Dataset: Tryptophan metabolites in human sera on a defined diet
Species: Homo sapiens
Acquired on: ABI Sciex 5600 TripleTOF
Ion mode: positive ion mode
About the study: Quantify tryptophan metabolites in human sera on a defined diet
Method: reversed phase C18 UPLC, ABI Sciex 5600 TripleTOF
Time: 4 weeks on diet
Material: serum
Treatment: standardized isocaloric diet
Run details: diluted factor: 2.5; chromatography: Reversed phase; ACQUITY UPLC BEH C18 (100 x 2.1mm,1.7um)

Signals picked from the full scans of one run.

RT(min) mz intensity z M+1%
13.49 331.303 2.4e3 1 25
13.49 414.322 1.3e3 - -
13.53 357.322 2.5e4 1 29
13.53 271.237 9.9e3 1 23
13.53 351.206 6.9e3 - -
13.53 369.218 4.0e3 - -
13.53 253.224 4.0e3 - -
13.53 452.334 2.6e3 - -
13.53 375.336 1.4e3 - -
13.53 367.255 1.3e3 - -
13.57 494.387 6.9e4 1 26
13.57 485.373 5.3e4 1 29
13.57 437.269 4.6e3 - -
13.57 315.255 2.7e3 - -
13.57 415.286 2.3e3 - -
13.57 429.345 1.5e3 - -
13.57 229.169 1.4e3 - -
13.57 451.323 1.2e3 - -
13.61 307.300 5.7e3 1 24
13.61 371.325 3.2e3 - -
13.61 56.053 2.1e3 - -
13.61 432.364 1.7e3 1 35
13.61 353.273 1.5e3 - -
13.65 478.353 2.1e4 1 27
13.65 200.223 5.7e3 - -
13.65 413.318 5.4e3 - -
13.65 336.291 3.1e3 1 33
13.65 339.255 1.4e3 - -
13.69 483.369 5.9e3 2 40
13.69 461.350 3.9e3 2 52
13.69 453.340 2.4e3 - -
13.69 480.888 1.9e3 2 56
13.69 472.374 1.7e3 2 56
13.69 458.872 1.7e3 2 62
13.69 450.356 1.5e3 2 47
13.72 482.386 3.7e4 - -
13.72 228.222 5.2e3 1 14
13.72 408.359 3.8e3 1 27
13.72 465.389 3.0e3 - -
13.72 244.218 2.8e3 1 16
13.72 257.256 2.2e3 - -
13.72 221.200 1.4e3 - -
13.72 250.207 1.4e3 - -
13.76 280.296 4.4e4 1 18
13.76 320.295 2.5e4 1 19
13.76 263.268 6.2e3 1 18
13.76 439.334 3.5e3 2 46
13.76 343.329 3.4e3 2 41
13.76 245.254 1.9e3 1 20
13.76 226.205 1.9e3 - -
13.76 436.856 1.3e3 2 55
13.76 428.341 1.2e3 2 50
13.80 478.354 6.6e4 1 25
13.80 499.391 3.3e3 - -
13.80 443.402 1.6e3 - -
13.84 279.681 3.1e3 - -
13.84 395.303 1.3e3 - -
13.84 415.371 1.3e3 - -
13.88 417.317 2.3e3 2 35
13.88 295.298 2.2e3 - -
13.88 324.254 2.1e3 - -
13.92 395.300 1.8e3 - -
13.92 278.280 1.5e3 - -
13.92 373.285 1.4e3 2 27
13.92 419.369 1.2e3 - -
13.95 496.401 2.4e5 - -
13.95 497.405 1.4e5 1 21
13.95 454.351 3.1e3 - -
13.95 277.249 2.4e3 - -
13.95 295.263 2.4e3 - -
13.99 318.279 1.7e4 1 25
13.99 296.294 1.7e4 1 24
13.99 490.375 4.1e3 1 17
13.99 279.264 2.3e3 1 16
13.99 487.898 1.9e3 2 67
13.99 425.339 1.5e3 - -
14.03 431.370 4.8e3 1 32
14.03 367.290 2.9e3 - -
14.03 235.196 1.4e3 1 28
14.03 241.206 1.4e3 - -
14.07 451.287 8.1e3 1 20
14.07 429.303 5.5e3 - -
14.07 446.342 4.0e3 2 30
14.07 468.860 1.7e3 2 44
14.07 465.881 1.6e3 2 55
14.07 457.365 1.5e3 2 50
14.11 454.351 2.7e4 - -
14.11 435.349 1.1e3 2 55
14.15 496.402 2.1e5 1 50
14.15 494.830 5.6e3 - -
14.15 478.390 2.6e3 - -
14.15 267.679 1.2e3 - -
14.22 432.326 3.3e3 - -
14.22 476.359 3.2e3 - -
14.22 424.328 2.5e3 2 44
14.22 365.182 2.4e3 - -
14.22 60.048 2.3e3 - -
14.22 276.265 1.5e3 - -
14.22 280.689 1.4e3 - -
14.26 465.305 1.4e4 - -
